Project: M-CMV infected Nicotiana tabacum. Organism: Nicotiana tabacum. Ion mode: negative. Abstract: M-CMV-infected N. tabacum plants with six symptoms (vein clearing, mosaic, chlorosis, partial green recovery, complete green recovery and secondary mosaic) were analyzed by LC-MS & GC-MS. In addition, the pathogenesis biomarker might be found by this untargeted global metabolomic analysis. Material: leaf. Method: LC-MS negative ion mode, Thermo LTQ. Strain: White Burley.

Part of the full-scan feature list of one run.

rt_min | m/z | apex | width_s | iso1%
5.10 | 740.7 | 5.3e2 | 3 | -
5.11 | 579.2 | 4.0e3 | 2 | -
5.11 | 791.5 | 3.1e3 | 4 | 45
5.11 | 463.3 | 1.4e3 | 7 | -
5.11 | 745.4 | 1.1e3 | 4 | -
5.11 | 440.4 | 9.8e2 | 10 | -
5.11 | 625.4 | 8.3e2 | 4 | -
5.11 | 350.7 | 8.3e2 | 7 | -
5.11 | 615.4 | 7.9e2 | 11 | -
5.11 | 667.6 | 7.7e2 | 4 | -
5.11 | 795.7 | 7.2e2 | 2 | -
5.11 | 657.2 | 6.2e2 | 2 | -
5.11 | 607.5 | 5.8e2 | 3 | -
5.11 | 646.5 | 1.1e3 | 7 | -
5.11 | 885.7 | 6.8e2 | 3 | -
5.11 | 585.5 | 6.3e2 | 9 | -
5.11 | 504.7 | 6.2e2 | 6 | -
5.11 | 666.5 | 5.3e2 | 4 | -
5.12 | 322.3 | 4.5e3 | 2 | -
5.12 | 323.3 | 3.3e3 | 4 | -
5.12 | 377.2 | 2.3e3 | 3 | -
5.12 | 583.4 | 1.8e3 | 2 | -
5.12 | 237.3 | 1.8e3 | 2 | -
5.12 | 501.2 | 1.7e3 | 4 | -
5.12 | 757.5 | 1.5e3 | 2 | -
5.12 | 400.3 | 1.5e3 | 2 | -
5.12 | 833.9 | 1.4e3 | 2 | -
5.12 | 590.6 | 8.7e2 | 11 | -
5.12 | 709.6 | 7.1e2 | 4 | -
5.12 | 275.2 | 6.2e2 | 5 | -
5.12 | 457.4 | 6.0e2 | 5 | -
5.13 | 313.3 | 5.1e3 | 3 | -
5.13 | 699.0 | 4.4e3 | 4 | 49
5.13 | 206.3 | 2.4e3 | 1 | -
5.13 | 386.4 | 1.5e3 | 7 | -
5.13 | 430.1 | 7.7e2 | 2 | -
5.13 | 525.3 | 7.2e2 | 7 | -
5.13 | 588.5 | 7.2e2 | 3 | -
5.13 | 956.5 | 7.2e2 | 3 | -
5.13 | 816.5 | 7.1e2 | 3 | -
5.13 | 418.3 | 6.7e2 | 4 | -
5.13 | 978.4 | 6.4e2 | 5 | -
5.13 | 467.3 | 6.4e2 | 11 | -
5.13 | 896.6 | 6.3e2 | 3 | -
5.13 | 732.8 | 6.0e2 | 12 | -
5.13 | 110.1 | 5.8e2 | 4 | -
5.13 | 238.2 | 5.5e2 | 5 | -
5.14 | 356.8 | 2.3e3 | 4 | -
5.14 | 497.3 | 1.8e3 | 2 | -
5.14 | 701.3 | 1.5e3 | 2 | -
5.14 | 591.2 | 1.2e3 | 10 | -
5.14 | 178.2 | 1.2e3 | 6 | -
5.14 | 370.9 | 1.1e3 | 6 | -
5.14 | 655.4 | 1.1e3 | 2 | 55
5.14 | 721.2 | 1.0e3 | 7 | -
5.14 | 498.4 | 1.0e3 | 11 | -
5.14 | 420.4 | 9.9e2 | 8 | -
5.14 | 524.5 | 9.8e2 | 2 | -
5.14 | 530.4 | 9.3e2 | 5 | -
5.14 | 849.4 | 8.7e2 | 3 | -
5.14 | 668.8 | 6.9e2 | 3 | -
5.14 | 790.5 | 6.4e2 | 7 | -
5.14 | 500.3 | 6.3e2 | 6 | -
5.14 | 772.7 | 6.0e2 | 4 | -
5.15 | 621.2 | 5.0e3 | 3 | 33
5.15 | 619.1 | 4.2e3 | 3 | 58
5.15 | 679.4 | 1.0e3 | 3 | -
5.15 | 549.3 | 9.8e2 | 5 | -
5.15 | 272.5 | 9.0e2 | 8 | -
5.15 | 519.5 | 8.5e2 | 7 | -
5.15 | 721.6 | 7.5e2 | 5 | -
5.15 | 288.3 | 2.7e3 | 3 | -
5.15 | 342.4 | 1.4e3 | 3 | -
5.15 | 289.3 | 1.0e3 | 3 | -
5.15 | 484.5 | 1.0e3 | 8 | -
5.15 | 609.5 | 8.1e2 | 5 | -
5.16 | 444.2 | 4.7e3 | 2 | -
5.16 | 627.5 | 4.6e3 | 2 | 62
5.16 | 249.2 | 4.3e3 | 2 | -
5.16 | 818.4 | 2.0e3 | 12 | -
5.16 | 647.6 | 1.5e3 | 7 | -
5.16 | 670.0 | 1.3e3 | 2 | -
5.16 | 273.3 | 1.1e3 | 4 | -
5.16 | 413.4 | 9.6e2 | 4 | -
5.16 | 412.4 | 9.5e2 | 3 | -
5.16 | 368.4 | 8.2e2 | 8 | -
5.16 | 626.7 | 7.5e2 | 2 | -
5.16 | 644.4 | 7.3e2 | 6 | -
5.16 | 654.5 | 6.7e2 | 4 | -
5.16 | 756.4 | 6.7e2 | 4 | -
5.16 | 217.2 | 5.9e2 | 4 | -
5.16 | 441.3 | 5.6e2 | 7 | -
5.16 | 522.6 | 5.4e2 | 2 | -
5.17 | 912.8 | 1.8e3 | 6 | -
5.17 | 869.8 | 1.4e3 | 3 | -
5.17 | 212.2 | 7.9e2 | 15 | -
5.17 | 664.5 | 7.6e2 | 5 | -
5.17 | 515.4 | 7.0e2 | 3 | -
5.17 | 859.6 | 6.0e2 | 3 | -
5.18 | 381.3 | 4.6e3 | 3 | -
5.18 | 887.2 | 4.5e3 | 7 | -
5.18 | 316.4 | 2.2e3 | 4 | -
5.18 | 211.2 | 1.4e3 | 17 | -
5.18 | 120.2 | 1.3e3 | 9 | -
5.18 | 424.6 | 7.0e2 | 3 | -
5.18 | 259.3 | 6.5e2 | 12 | -
5.19 | 629.5 | 2.1e3 | 5 | -
5.19 | 613.4 | 2.1e3 | 3 | 46
5.19 | 725.6 | 8.2e2 | 4 | -
5.19 | 480.6 | 6.2e2 | 5 | -
5.19 | 963.6 | 6.1e2 | 6 | -
5.19 | 464.3 | 6.1e2 | 7 | -
5.19 | 203.1 | 5.6e2 | 4 | -
5.20 | 264.5 | 4.8e3 | 3 | -
5.20 | 351.3 | 3.8e3 | 3 | -
5.20 | 592.5 | 2.1e3 | 2 | -
5.20 | 461.4 | 2.0e3 | 4 | -
5.20 | 485.4 | 1.2e3 | 14 | -
5.20 | 501.4 | 9.2e2 | 3 | -
5.20 | 487.5 | 9.0e2 | 9 | -
5.20 | 261.3 | 7.4e2 | 6 | -
5.20 | 687.4 | 6.6e2 | 10 | -
5.20 | 961.6 | 6.2e2 | 5 | -
5.20 | 822.5 | 5.9e2 | 4 | -
5.20 | 383.3 | 3.5e3 | 3 | -
5.20 | 360.4 | 3.1e3 | 3 | -
5.20 | 358.2 | 3.0e3 | 3 | -
5.20 | 290.3 | 3.0e3 | 2 | -
5.20 | 921.6 | 2.8e3 | 2 | 58
5.20 | 671.3 | 2.8e3 | 3 | -
5.20 | 697.2 | 1.9e3 | 10 | -
5.20 | 282.5 | 1.8e3 | 6 | -
5.20 | 453.5 | 1.5e3 | 4 | -
5.20 | 490.6 | 1.4e3 | 2 | -
5.20 | 382.4 | 1.4e3 | 4 | -
5.20 | 661.3 | 1.4e3 | 4 | -
5.20 | 699.5 | 1.3e3 | 2 | -
5.20 | 380.5 | 1.3e3 | 5 | -
5.20 | 509.2 | 1.2e3 | 6 | -
5.20 | 944.8 | 1.2e3 | 4 | -
5.20 | 379.4 | 1.2e3 | 6 | -
5.20 | 681.6 | 1.2e3 | 10 | -
5.20 | 388.5 | 1.0e3 | 10 | -
5.20 | 471.4 | 9.4e2 | 14 | -
5.20 | 680.6 | 9.1e2 | 11 | -
5.20 | 268.4 | 8.2e2 | 5 | -
5.20 | 557.5 | 7.6e2 | 9 | -
5.20 | 794.4 | 7.0e2 | 5 | -
5.20 | 486.5 | 6.9e2 | 4 | -
5.20 | 762.7 | 5.9e2 | 4 | -
5.20 | 340.3 | 5.1e2 | 3 | -
5.21 | 193.2 | 4.7e3 | 2 | -
5.21 | 714.6 | 4.1e3 | 3 | 50
5.21 | 713.5 | 4.0e3 | 2 | -
5.21 | 395.4 | 3.6e3 | 2 | -
5.21 | 359.4 | 2.6e3 | 7 | -
5.21 | 393.3 | 2.1e3 | 4 | -
5.21 | 564.9 | 1.8e3 | 2 | -
5.21 | 465.3 | 1.4e3 | 8 | -
5.21 | 443.7 | 1.4e3 | 2 | -
5.21 | 402.2 | 1.3e3 | 7 | -
5.21 | 673.2 | 1.2e3 | 3 | -
5.21 | 669.3 | 1.2e3 | 6 | -
5.21 | 770.7 | 1.1e3 | 6 | -
5.21 | 876.4 | 1.1e3 | 4 | -
5.21 | 909.3 | 1.0e3 | 7 | -
5.21 | 689.4 | 8.7e2 | 10 | -
5.21 | 140.2 | 5.9e2 | 10 | -
5.22 | 745.6 | 3.2e3 | 10 | -
5.22 | 451.4 | 3.0e3 | 2 | -
5.22 | 369.5 | 2.8e3 | 2 | 38
5.22 | 549.3 | 1.8e3 | 2 | -
5.22 | 670.7 | 1.6e3 | 8 | -
5.22 | 392.8 | 1.3e3 | 11 | -
5.22 | 512.9 | 9.6e2 | 4 | -
5.22 | 432.4 | 8.7e2 | 4 | -
5.22 | 894.8 | 8.6e2 | 6 | -
5.22 | 768.6 | 7.6e2 | 6 | -
5.22 | 562.5 | 7.2e2 | 5 | -
5.22 | 468.5 | 6.3e2 | 5 | -
5.23 | 254.6 | 5.1e3 | 3 | -
5.23 | 221.3 | 3.1e3 | 2 | -
5.23 | 391.4 | 1.9e3 | 3 | -
5.23 | 685.5 | 1.7e3 | 4 | -
5.23 | 858.9 | 1.2e3 | 7 | -
5.23 | 455.4 | 1.2e3 | 9 | -
5.23 | 630.5 | 9.4e2 | 9 | -
5.23 | 326.4 | 7.5e2 | 11 | -
5.23 | 738.7 | 6.2e2 | 6 | -
5.23 | 979.7 | 5.2e2 | 5 | -
5.24 | 320.4 | 2.8e3 | 2 | -
5.24 | 270.4 | 2.3e3 | 4 | -
5.24 | 666.8 | 1.9e3 | 4 | -
5.24 | 740.9 | 1.5e3 | 2 | -
5.24 | 748.7 | 9.5e2 | 9 | 72
5.24 | 174.1 | 8.4e2 | 13 | -
5.24 | 220.3 | 8.1e2 | 8 | -
5.24 | 535.1 | 6.1e2 | 2 | -
5.24 | 657.2 | 4.8e3 | 2 | -
5.24 | 698.5 | 3.8e3 | 3 | -
5.24 | 701.3 | 3.5e3 | 2 | -
5.24 | 643.2 | 3.2e3 | 2 | -
5.24 | 659.3 | 2.9e3 | 4 | -
5.24 | 721.0 | 2.3e3 | 2 | -
5.24 | 668.3 | 1.6e3 | 2 | -
5.24 | 303.3 | 1.2e3 | 17 | -
5.24 | 477.5 | 1.0e3 | 9 | -
5.24 | 958.4 | 8.3e2 | 16 | -
5.25 | 918.9 | 1.6e3 | 5 | -
5.25 | 489.4 | 1.5e3 | 6 | -
5.25 | 450.5 | 1.1e3 | 5 | -
5.25 | 434.4 | 1.1e3 | 5 | -
5.25 | 707.3 | 1.0e3 | 4 | -
5.25 | 422.5 | 6.6e2 | 7 | -
5.26 | 818.1 | 2.3e3 | 7 | -
5.26 | 651.5 | 2.2e3 | 4 | -
5.26 | 677.2 | 2.0e3 | 3 | -
5.26 | 667.7 | 1.3e3 | 4 | -
5.26 | 430.3 | 8.1e2 | 6 | -
5.26 | 275.3 | 7.7e2 | 4 | -
5.27 | 675.2 | 3.3e3 | 3 | -
5.27 | 753.5 | 3.0e3 | 6 | -
5.27 | 731.1 | 1.9e3 | 3 | -
5.27 | 590.9 | 1.7e3 | 2 | -
5.27 | 336.5 | 1.6e3 | 8 | -
5.27 | 464.4 | 1.6e3 | 2 | -
5.27 | 752.7 | 1.4e3 | 8 | -
5.27 | 421.4 | 1.3e3 | 6 | -
5.27 | 340.5 | 1.1e3 | 4 | -
5.27 | 390.5 | 1.1e3 | 5 | -
5.27 | 389.3 | 9.6e2 | 3 | -
5.27 | 376.3 | 9.3e2 | 3 | -
5.27 | 611.5 | 7.8e2 | 4 | -
5.28 | 415.3 | 3.2e3 | 5 | -
5.28 | 338.4 | 1.7e3 | 5 | -
5.28 | 517.5 | 1.2e3 | 3 | -
5.28 | 419.3 | 9.1e2 | 18 | -
5.28 | 426.9 | 7.6e2 | 4 | -
5.29 | 243.2 | 4.1e3 | 7 | -
5.29 | 725.6 | 3.9e3 | 3 | -
5.29 | 655.6 | 2.9e3 | 3 | -
5.29 | 745.1 | 2.2e3 | 2 | -
5.29 | 497.4 | 1.9e3 | 2 | -
5.29 | 274.3 | 1.6e3 | 6 | -
5.29 | 374.3 | 1.4e3 | 4 | -
5.29 | 405.5 | 1.4e3 | 7 | -
5.29 | 724.9 | 1.3e3 | 2 | -
5.29 | 382.3 | 1.1e3 | 3 | -
5.29 | 596.6 | 4.8e3 | 3 | -
5.29 | 365.4 | 4.1e3 | 2 | -
5.29 | 328.1 | 3.9e3 | 1 | -
5.29 | 931.2 | 3.8e3 | 3 | -
5.29 | 961.9 | 3.2e3 | 1 | 41
5.29 | 233.3 | 3.1e3 | 2 | -
5.29 | 381.3 | 2.5e3 | 5 | -
5.29 | 711.6 | 2.0e3 | 11 | -
5.29 | 960.1 | 1.8e3 | 2 | -
5.29 | 764.6 | 9.6e2 | 3 | -
5.29 | 443.5 | 7.1e2 | 3 | -
5.30 | 628.7 | 3.0e3 | 4 | -
5.30 | 612.6 | 2.5e3 | 6 | -
5.30 | 741.5 | 2.1e3 | 6 | -
5.30 | 349.4 | 1.6e3 | 5 | -
5.30 | 891.5 | 1.2e3 | 15 | -
5.30 | 668.8 | 1.1e3 | 3 | -
5.30 | 467.4 | 1.1e3 | 7 | -
5.31 | 657.2 | 5.2e3 | 2 | -
5.31 | 225.3 | 3.5e3 | 3 | -
5.31 | 901.5 | 2.4e3 | 4 | -
5.31 | 439.5 | 2.0e3 | 3 | -
5.31 | 953.3 | 1.3e3 | 7 | -
5.31 | 535.4 | 1.3e3 | 4 | -
5.31 | 231.2 | 1.1e3 | 9 | -
5.31 | 306.3 | 1.1e3 | 4 | -
5.31 | 440.4 | 1.1e3 | 5 | -
5.31 | 398.6 | 4.3e3 | 2 | -
5.31 | 682.1 | 4.2e3 | 3 | -
5.31 | 573.3 | 3.9e3 | 2 | -
5.31 | 673.3 | 3.6e3 | 3 | -
5.31 | 237.4 | 3.6e3 | 2 | -
5.31 | 949.4 | 3.2e3 | 4 | -
5.31 | 397.4 | 3.2e3 | 4 | -
5.31 | 652.9 | 3.1e3 | 3 | -
5.31 | 967.2 | 2.4e3 | 3 | -
5.31 | 694.8 | 2.4e3 | 3 | -
5.31 | 356.6 | 2.4e3 | 5 | -
5.31 | 769.7 | 1.2e3 | 9 | -
5.31 | 419.7 | 1.0e3 | 4 | -
5.31 | 599.5 | 9.3e2 | 10 | -
5.31 | 702.5 | 6.9e2 | 4 | -
5.32 | 674.5 | 3.2e3 | 4 | -
5.32 | 765.7 | 3.0e3 | 9 | -
5.32 | 85.0 | 1.3e3 | 24 | -
5.33 | 831.1 | 2.9e3 | 3 | -
5.33 | 647.8 | 2.8e3 | 2 | -
5.33 | 106.2 | 2.3e3 | 7 | -
5.33 | 773.4 | 2.1e3 | 3 | -
5.33 | 401.5 | 1.9e3 | 5 | -
5.33 | 428.5 | 1.8e3 | 8 | -
5.33 | 427.4 | 1.7e3 | 3 | -
5.33 | 330.3 | 1.5e3 | 3 | -
5.33 | 679.6 | 1.5e3 | 2 | -
5.33 | 525.5 | 7.9e2 | 3 | -
5.34 | 285.5 | 3.0e3 | 4 | -
5.34 | 539.5 | 1.8e3 | 2 | -
5.34 | 537.6 | 1.5e3 | 6 | -
5.34 | 691.5 | 4.7e3 | 8 | 62
5.34 | 756.6 | 3.0e3 | 5 | -
5.34 | 845.7 | 2.9e3 | 4 | -
5.34 | 813.6 | 2.6e3 | 14 | 80
5.34 | 746.7 | 2.1e3 | 13 | -
5.34 | 527.5 | 2.0e3 | 9 | 49
5.34 | 264.5 | 1.9e3 | 4 | -
5.34 | 739.8 | 1.8e3 | 4 | -
5.34 | 361.4 | 1.6e3 | 6 | -
5.34 | 541.6 | 1.4e3 | 3 | -
5.34 | 414.3 | 1.3e3 | 6 | -
5.34 | 540.5 | 1.3e3 | 4 | -
5.34 | 457.9 | 1.1e3 | 3 | -
5.34 | 894.7 | 1.1e3 | 6 | -
5.34 | 767.8 | 1.0e3 | 4 | -
5.34 | 816.7 | 7.1e2 | 4 | -
5.35 | 621.1 | 5.0e3 | 1 | -
5.35 | 604.6 | 4.1e3 | 2 | -
5.35 | 644.8 | 3.1e3 | 3 | -
5.35 | 756.4 | 3.0e3 | 5 | -
5.35 | 371.5 | 2.5e3 | 8 | -
5.35 | 393.2 | 2.4e3 | 6 | -
5.35 | 863.3 | 1.9e3 | 9 | -
5.35 | 743.1 | 1.8e3 | 2 | -
5.35 | 503.4 | 1.7e3 | 4 | -
5.35 | 458.9 | 1.7e3 | 5 | -
5.35 | 723.6 | 1.6e3 | 11 | -
5.35 | 623.1 | 1.6e3 | 3 | -
5.35 | 654.8 | 1.6e3 | 7 | -
5.35 | 837.6 | 1.2e3 | 6 | -
5.35 | 606.7 | 1.0e3 | 5 | -
5.35 | 783.6 | 8.7e2 | 10 | -
5.36 | 872.8 | 3.7e3 | 4 | -
5.36 | 627.7 | 3.6e3 | 4 | -
5.36 | 695.4 | 3.3e3 | 3 | -
5.36 | 757.5 | 3.3e3 | 2 | 49
5.36 | 416.5 | 1.9e3 | 6 | -
5.36 | 364.3 | 1.9e3 | 4 | -
5.36 | 690.5 | 1.4e3 | 4 | -
5.36 | 207.2 | 1.2e3 | 8 | -
5.37 | 724.5 | 2.8e3 | 3 | -
5.37 | 685.6 | 2.3e3 | 3 | -
5.37 | 275.3 | 2.1e3 | 2 | -
5.37 | 667.4 | 1.9e3 | 2 | -
5.37 | 707.4 | 1.6e3 | 2 | -
5.37 | 890.3 | 1.4e3 | 9 | -
5.37 | 342.3 | 1.3e3 | 6 | -
5.37 | 688.8 | 1.3e3 | 3 | -
5.37 | 410.3 | 1.2e3 | 4 | -
5.37 | 421.5 | 4.1e3 | 2 | -
5.37 | 271.3 | 3.1e3 | 2 | -
5.37 | 720.6 | 2.9e3 | 1 | -
5.37 | 807.7 | 2.8e3 | 5 | -
5.37 | 958.1 | 2.7e3 | 4 | -
5.37 | 422.4 | 2.2e3 | 3 | -
5.37 | 823.6 | 1.7e3 | 5 | -
5.37 | 806.6 | 1.7e3 | 2 | -
5.37 | 687.6 | 1.7e3 | 2 | -
5.37 | 881.3 | 1.7e3 | 5 | -
5.37 | 338.5 | 1.5e3 | 2 | -
5.37 | 867.6 | 1.2e3 | 2 | -
5.37 | 132.2 | 1.2e3 | 2 | -
5.38 | 587.4 | 4.9e3 | 2 | -
5.38 | 250.4 | 4.9e3 | 2 | -
5.38 | 969.5 | 3.9e3 | 2 | -
5.38 | 631.5 | 2.8e3 | 7 | -
5.38 | 729.7 | 2.7e3 | 3 | -
5.38 | 983.4 | 2.4e3 | 2 | -
5.38 | 858.0 | 1.9e3 | 4 | -
5.38 | 547.6 | 1.7e3 | 4 | 46
5.38 | 391.4 | 1.5e3 | 4 | -
5.38 | 366.6 | 1.4e3 | 8 | -
5.38 | 855.4 | 1.3e3 | 3 | -
5.38 | 716.7 | 1.2e3 | 15 | -
5.38 | 201.2 | 1.2e3 | 25 | -
5.39 | 668.9 | 3.6e3 | 3 | -
5.39 | 929.5 | 2.7e3 | 5 | 79
5.39 | 869.6 | 2.5e3 | 6 | -
5.39 | 181.2 | 2.3e3 | 3 | -
5.39 | 794.6 | 2.0e3 | 8 | -
5.39 | 803.6 | 1.8e3 | 14 | -
5.39 | 399.5 | 1.7e3 | 6 | -
5.39 | 973.5 | 1.3e3 | 3 | -
5.39 | 480.5 | 1.2e3 | 7 | -
5.39 | 814.4 | 9.0e2 | 3 | -
5.39 | 106.6 | 4.1e3 | 3 | -
5.39 | 727.8 | 3.4e3 | 4 | -
5.39 | 737.5 | 2.2e3 | 5 | -
5.39 | 772.7 | 1.9e3 | 9 | -
5.39 | 734.6 | 1.8e3 | 5 | -
5.39 | 205.2 | 1.5e3 | 4 | -
5.39 | 899.4 | 1.4e3 | 4 | -
5.40 | 351.3 | 4.7e3 | 5 | -
5.40 | 739.6 | 4.5e3 | 2 | 45
